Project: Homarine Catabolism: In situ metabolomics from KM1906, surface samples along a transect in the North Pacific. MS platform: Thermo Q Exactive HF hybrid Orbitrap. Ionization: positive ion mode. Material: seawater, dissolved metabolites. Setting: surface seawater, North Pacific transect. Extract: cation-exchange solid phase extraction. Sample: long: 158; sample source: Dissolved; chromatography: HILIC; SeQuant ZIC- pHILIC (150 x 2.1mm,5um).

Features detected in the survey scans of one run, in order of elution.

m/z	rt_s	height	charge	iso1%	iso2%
262.144	33	1.9e4	-	-	-
93.070	33	1.8e4	-	-	-
106.053	34	3.2e4	-	-	-
330.264	34	1.7e4	-	-	-
287.120	34	1.6e4	-	-	-
141.113	35	7.1e4	-	-	-
182.117	35	1.7e4	-	-	-
154.086	35	1.6e4	-	-	-
153.077	35	1.6e4	-	-	-
82.053	36	3.6e4	-	-	-
212.033	36	2.9e4	-	-	-
399.394	36	1.6e4	-	-	-
343.154	37	1.8e4	-	-	-
138.066	38	2.8e4	-	-	-
81.070	38	2.0e4	-	-	-
172.169	39	2.0e4	-	-	-
318.300	39	1.7e4	-	-	-
104.107	39	1.6e4	-	-	-
182.027	40	2.0e4	-	-	-
497.969	40	2.0e4	-	-	-
83.086	40	1.7e4	-	-	-
121.101	40	1.7e4	-	-	-
709.515	41	2.2e4	-	-	-
153.127	41	2.1e4	-	-	-
234.918	41	1.8e4	-	-	-
173.117	41	1.8e4	-	-	-
209.153	41	1.6e4	-	-	-
181.014	42	2.6e4	-	-	-
156.991	42	2.1e4	-	-	-
127.112	42	1.8e4	-	-	-
482.405	42	1.8e4	-	-	-
180.102	42	1.7e4	-	-	-
180.982	42	1.6e4	-	-	-
227.349	42	1.6e4	-	-	-
438.379	43	1.8e4	-	-	-
105.045	44	4.2e4	-	-	-
318.028	44	2.9e4	-	-	-
151.096	44	1.9e4	-	-	-
184.038	46	2.7e4	-	-	-
191.111	46	2.2e4	-	-	-
159.102	46	1.9e4	-	-	-
226.211	46	1.6e4	-	-	-
71.050	47	2.4e4	-	-	-
141.113	48	7.0e4	-	-	-
329.280	48	3.2e4	-	-	-
383.114	48	2.1e4	-	-	-
384.358	49	3.2e4	-	-	-
255.075	49	2.8e4	-	-	-
399.109	49	2.5e4	-	-	-
243.207	50	2.1e4	-	-	-
227.346	50	1.9e4	-	-	-
146.980	53	5.3e4	-	-	-
270.038	53	1.8e4	-	-	-
399.394	54	1.8e4	-	-	-
157.122	54	1.7e4	-	-	-
401.887	54	1.7e4	-	-	-
552.870	54	1.6e4	-	-	-
93.045	55	2.7e4	-	-	-
334.310	55	1.6e4	-	-	-
251.991	56	4.1e4	-	-	-
384.145	57	2.3e4	-	-	-
117.066	58	1.7e4	-	-	-
200.968	58	1.6e4	-	-	-
382.877	59	2.2e4	-	-	-
154.134	59	1.9e4	-	-	-
227.342	59	1.9e4	-	-	-
154.086	59	1.8e4	-	-	-
377.243	59	1.7e4	-	-	-
138.055	60	1.7e4	-	-	-
304.285	60	1.6e4	-	-	-
242.223	61	2.4e4	-	-	-
139.050	61	2.0e4	-	-	-
120.056	61	1.9e4	-	-	-
228.123	61	1.6e4	-	-	-
105.045	62	3.5e4	-	-	-
428.275	62	2.3e4	-	-	-
104.037	62	1.9e4	-	-	-
208.191	62	1.8e4	-	-	-
153.102	63	1.7e4	-	-	-
170.117	63	1.6e4	-	-	-
144.982	64	1.0e5	-	-	-
355.368	64	2.3e4	-	-	-
371.327	64	2.1e4	-	-	-
318.300	64	2.1e4	-	-	-
193.095	64	1.9e4	-	-	-
315.301	65	3.8e4	-	-	-
243.055	65	3.4e4	-	-	-
215.164	65	2.1e4	-	-	-
165.139	65	1.9e4	-	-	-
437.345	65	1.7e4	-	-	-
278.903	66	1.8e4	-	-	-
256.263	66	4.5e4	-	-	-
60.058	66	1.8e4	-	-	-
128.143	66	1.8e4	-	-	-
552.871	67	1.6e4	-	-	-
126.066	68	2.3e4	-	-	-
126.074	69	1.9e4	-	-	-
234.134	69	1.6e4	-	-	-
227.212	69	1.6e4	-	-	-
97.992	71	1.6e4	-	-	-
316.284	71	1.6e4	-	-	-
141.113	72	7.8e4	-	-	-
116.127	72	5.5e4	-	-	-
399.891	72	1.9e4	-	-	-
99.100	72	1.8e4	-	-	-
438.379	72	1.7e4	-	-	-
227.338	73	1.8e4	-	-	-
124.112	73	1.6e4	-	-	-
223.977	75	4.7e4	-	-	-
302.305	75	1.9e4	-	-	-
133.063	75	1.6e4	-	-	-
256.059	76	2.3e4	-	-	-
354.051	77	3.7e4	-	-	-
168.946	77	2.4e4	-	-	-
93.070	77	1.7e4	-	-	-
153.127	77	1.6e4	-	-	-
332.185	78	2.1e4	-	-	-
225.134	78	2.0e4	-	-	-
180.102	80	1.6e4	-	-	-
312.040	81	2.3e4	-	-	-
166.050	81	1.6e4	-	-	-
292.014	82	7.5e4	-	-	-
227.334	82	1.7e4	-	-	-
104.107	82	1.6e4	-	-	-
336.326	82	3.8e4	-	-	-
256.165	83	2.0e4	-	-	-
628.195	85	3.1e4	1	56	-
464.374	85	2.3e4	-	-	-
391.073	85	2.2e4	-	-	-
776.232	85	2.2e4	-	-	-
335.011	86	7.0e4	-	-	-
554.176	86	4.4e4	1	47	43
610.184	86	3.0e4	-	-	-
389.112	86	2.7e4	-	-	-
436.342	87	6.0e4	-	-	-
702.214	87	3.6e4	1	46	-
234.185	87	3.0e4	-	-	-
472.436	87	2.5e4	-	-	-
611.185	87	2.3e4	-	-	-
419.315	87	2.1e4	-	-	-
297.082	87	2.1e4	-	-	-
381.384	87	1.8e4	-	-	-
371.101	87	1.8e4	-	-	-
172.097	87	1.8e4	-	-	-
463.130	87	1.7e4	-	-	-
96.056	88	5.9e4	-	-	-
120.056	88	5.5e4	-	-	-
85.051	88	4.8e4	-	-	-
208.127	88	4.4e4	-	-	-
84.056	88	3.9e4	-	-	-
684.203	88	3.7e4	-	-	-
144.081	88	3.6e4	-	-	-
110.072	88	3.6e4	-	-	-
123.055	88	3.4e4	-	-	-
480.157	88	3.3e4	-	-	-
111.067	88	3.1e4	-	-	-
685.204	88	2.8e4	-	-	-
106.065	88	2.8e4	-	-	-
219.047	88	2.5e4	-	-	-
120.081	88	2.2e4	-	-	-
70.041	88	2.0e4	-	-	-
227.331	88	1.8e4	-	-	-
153.077	88	1.7e4	-	-	-
108.045	88	1.6e4	-	-	-
69.045	89	4.2e4	-	-	-
107.061	89	3.8e4	-	-	-
84.058	89	2.4e4	-	-	-
97.051	89	2.3e4	-	-	-
126.077	89	1.6e4	-	-	-
416.373	90	1.6e4	-	-	-
319.139	91	6.1e4	-	-	-
223.063	91	2.6e4	-	-	-
488.301	91	2.6e4	-	-	-
364.196	92	6.5e4	-	-	-
268.154	92	3.6e4	-	-	-
473.265	92	3.6e4	-	-	-
228.105	92	2.8e4	-	-	-
304.248	92	2.3e4	-	-	-
316.285	92	1.9e4	-	-	-
165.139	92	1.6e4	-	-	-
223.096	94	1.1e5	-	-	-
177.055	94	1.0e5	-	-	-
280.175	94	5.6e4	-	-	-
292.223	94	5.2e4	-	-	-
328.223	94	3.9e4	-	-	-
150.027	94	3.2e4	-	-	-
246.149	94	1.9e4	-	-	-
227.102	95	4.9e4	-	-	-
312.253	95	3.6e4	-	-	-
308.206	95	3.4e4	-	-	-
335.978	95	3.0e4	-	-	-
267.195	95	8.2e4	-	-	-
185.154	95	7.6e4	-	-	-
261.121	95	7.1e4	-	-	-
250.165	95	6.8e4	-	-	-
294.951	95	6.1e4	-	-	-
258.206	95	6.0e4	-	-	-
492.324	95	5.8e4	-	-	-
316.188	95	5.7e4	-	-	-
284.222	95	4.9e4	-	-	-
287.178	95	4.7e4	-	-	-
293.195	95	4.5e4	-	-	-
167.143	95	4.4e4	-	-	-
254.139	95	4.2e4	-	-	-
322.186	95	3.8e4	-	-	-
277.128	95	3.7e4	-	-	-
294.191	95	3.0e4	-	-	-
302.196	95	2.9e4	-	-	-
198.128	95	2.8e4	-	-	-
286.238	95	2.1e4	-	-	-
438.379	95	2.0e4	-	-	-
213.148	96	8.1e4	-	-	-
269.175	96	7.9e4	-	-	-
313.996	96	6.4e4	-	-	-
251.164	96	6.0e4	-	-	-
310.222	96	5.8e4	-	-	-
207.017	96	5.7e4	-	-	-
256.191	96	5.5e4	-	-	-
153.127	96	5.3e4	-	-	-
237.185	96	4.6e4	-	-	-
279.180	96	4.3e4	-	-	-
266.160	96	3.9e4	-	-	-
272.222	96	3.8e4	-	-	-
160.023	96	3.7e4	-	-	-
283.165	96	3.4e4	-	-	-
202.180	96	3.3e4	-	-	-
282.170	96	3.0e4	-	-	-
171.138	97	1.0e5	-	-	-
209.153	97	1.0e5	-	-	-
216.159	97	9.9e4	-	-	-
157.122	97	9.0e4	-	-	-
272.143	97	7.8e4	-	-	-
199.133	97	7.8e4	-	-	-
217.089	97	7.4e4	-	-	-
87.045	97	6.9e4	-	-	-
221.154	97	6.8e4	-	-	-
216.095	97	6.7e4	-	-	-
286.201	97	6.5e4	-	-	-
354.099	97	5.1e4	-	-	-
223.169	97	5.1e4	-	-	-
205.143	97	4.9e4	-	-	-
77.039	97	4.9e4	-	-	-
222.170	97	4.5e4	-	-	-
424.263	97	4.2e4	-	-	-
274.165	97	4.0e4	-	-	-
193.002	97	4.0e4	-	-	-
228.149	97	3.6e4	-	-	-
234.170	97	3.4e4	-	-	-
270.206	97	3.4e4	-	-	-
125.060	97	3.1e4	-	-	-
186.185	97	3.1e4	-	-	-
191.143	97	2.9e4	-	-	-
304.212	97	2.2e4	-	-	-
221.138	98	9.5e4	-	-	-
280.212	98	9.3e4	-	-	-
233.112	98	8.6e4	-	-	-
309.227	98	8.6e4	-	-	-
225.148	98	7.5e4	-	-	-
314.232	98	5.9e4	-	-	-
288.180	98	5.9e4	-	-	-
391.961	98	5.5e4	-	-	-
207.138	98	5.2e4	-	-	-
249.185	98	4.5e4	-	-	-
296.207	98	4.3e4	-	-	-
261.110	98	4.1e4	-	-	-
140.011	98	3.9e4	-	-	-
233.174	98	3.8e4	-	-	-
302.232	98	3.5e4	-	-	-
246.133	98	3.4e4	-	-	-
253.143	98	2.7e4	-	-	-
205.122	98	2.6e4	-	-	-
318.227	98	2.5e4	-	-	-
142.996	98	2.4e4	-	-	-
224.164	98	2.1e4	-	-	-
238.165	99	9.6e4	-	-	-
249.170	99	7.3e4	-	-	-
237.148	99	6.9e4	-	-	-
192.123	99	5.9e4	-	-	-
211.169	99	5.0e4	-	-	-
362.169	99	4.9e4	-	-	-
326.253	99	4.5e4	-	-	-
231.159	99	4.5e4	-	-	-
260.186	99	4.3e4	-	-	-
199.096	99	4.2e4	-	-	-
237.091	99	4.2e4	-	-	-
469.938	99	3.6e4	-	-	-
255.101	99	3.6e4	-	-	-
155.047	99	3.2e4	-	-	-
270.170	99	3.0e4	-	-	-
328.248	99	2.6e4	-	-	-
97.065	100	1.0e5	-	-	-
197.153	100	7.6e4	-	-	-
240.180	100	5.9e4	-	-	-
235.169	100	5.6e4	-	-	-
227.128	100	4.0e4	-	-	-
142.004	100	3.6e4	-	-	-
168.110	100	3.1e4	-	-	-
233.153	100	2.6e4	-	-	-
296.243	101	1.0e5	-	-	-
252.217	101	9.6e4	-	-	-
250.051	101	9.3e4	-	-	-
165.091	101	9.1e4	-	-	-
268.212	101	8.8e4	-	-	-
91.042	101	8.2e4	-	-	-
155.070	101	7.7e4	-	-	-
177.148	101	7.6e4	-	-	-
285.189	101	7.5e4	-	-	-
266.196	101	6.9e4	-	-	-
159.157	101	6.5e4	-	-	-
346.222	101	6.1e4	-	-	-
253.179	101	5.7e4	-	-	-
143.107	101	5.7e4	-	-	-
216.123	101	4.2e4	-	-	-
294.227	101	4.2e4	-	-	-
135.080	101	3.9e4	-	-	-
223.133	101	3.6e4	-	-	-
187.096	101	3.3e4	-	-	-
203.106	101	3.2e4	-	-	-
159.117	101	3.0e4	-	-	-
200.128	102	1.1e5	-	-	-
172.169	102	9.3e4	-	-	-
183.138	102	8.8e4	-	-	-
274.201	102	8.7e4	-	-	-
177.112	102	7.9e4	-	-	-
193.122	102	4.9e4	-	-	-
215.164	102	3.8e4	-	-	-
99.044	102	3.4e4	-	-	-
203.147	102	3.4e4	-	-	-
246.206	102	3.2e4	-	-	-
312.217	102	2.9e4	-	-	-
313.176	102	2.8e4	-	-	-
238.180	102	2.7e4	-	-	-
314.196	102	2.4e4	-	-	-
178.123	103	8.3e4	-	-	-
170.154	103	4.5e4	-	-	-
120.081	103	4.2e4	-	-	-
316.248	103	4.0e4	-	-	-
177.091	103	3.7e4	-	-	-
193.159	103	3.2e4	-	-	-
173.165	103	3.1e4	-	-	-
110.060	103	2.9e4	-	-	-
187.126	103	2.7e4	-	-	-
174.112	104	9.3e4	-	-	-
288.217	104	5.9e4	-	-	-
159.030	104	5.5e4	-	-	-
188.107	104	5.3e4	-	-	-
206.139	104	4.6e4	-	-	-
209.117	104	4.4e4	-	-	-
298.237	104	3.4e4	-	-	-
182.081	105	1.0e5	-	-	-
226.144	105	8.6e4	-	-	-
236.185	105	8.5e4	-	-	-
227.164	105	7.5e4	-	-	-
145.122	105	7.3e4	-	-	-
133.101	105	6.9e4	-	-	-
157.086	105	6.1e4	-	-	-
140.071	105	4.7e4	-	-	-
186.091	105	4.6e4	-	-	-
241.143	105	4.2e4	-	-	-
178.086	105	3.9e4	-	-	-
189.091	105	3.3e4	-	-	-
264.159	105	2.9e4	-	-	-
216.207	105	2.8e4	-	-	-
145.133	106	9.1e4	-	-	-
172.146	106	7.6e4	-	-	-
93.070	106	7.2e4	-	-	-
244.154	106	7.1e4	-	-	-
197.117	106	6.3e4	-	-	-
228.159	106	6.0e4	-	-	-
232.191	106	5.9e4	-	-	-
229.202	106	5.3e4	-	-	-
204.123	106	4.9e4	-	-	-
127.112	106	4.7e4	-	-	-
179.107	106	4.4e4	-	-	-
288.289	106	4.0e4	-	-	-
179.143	106	3.7e4	-	-	-
243.207	106	3.6e4	-	-	-
276.181	106	3.4e4	-	-	-
190.122	106	3.3e4	-	-	-
192.102	106	3.2e4	-	-	-
123.044	107	7.3e4	-	-	-
252.066	107	6.8e4	-	-	-
258.170	107	6.8e4	-	-	-
72.045	107	5.4e4	-	-	-
290.232	107	5.2e4	-	-	-
210.133	107	4.8e4	-	-	-
282.191	107	3.5e4	-	-	-
190.144	107	3.1e4	-	-	-
150.091	107	1.1e5	-	-	-
130.123	107	1.1e5	-	-	-
181.105	107	9.6e4	-	-	-
164.107	107	7.9e4	-	-	-
254.223	107	7.2e4	-	-	-
146.117	107	6.2e4	-	-	-
181.086	107	6.0e4	-	-	-
119.086	107	5.6e4	-	-	-
164.070	107	5.1e4	-	-	-
195.101	107	4.7e4	-	-	-
201.112	107	4.7e4	-	-	-
353.936	107	3.5e4	-	-	-
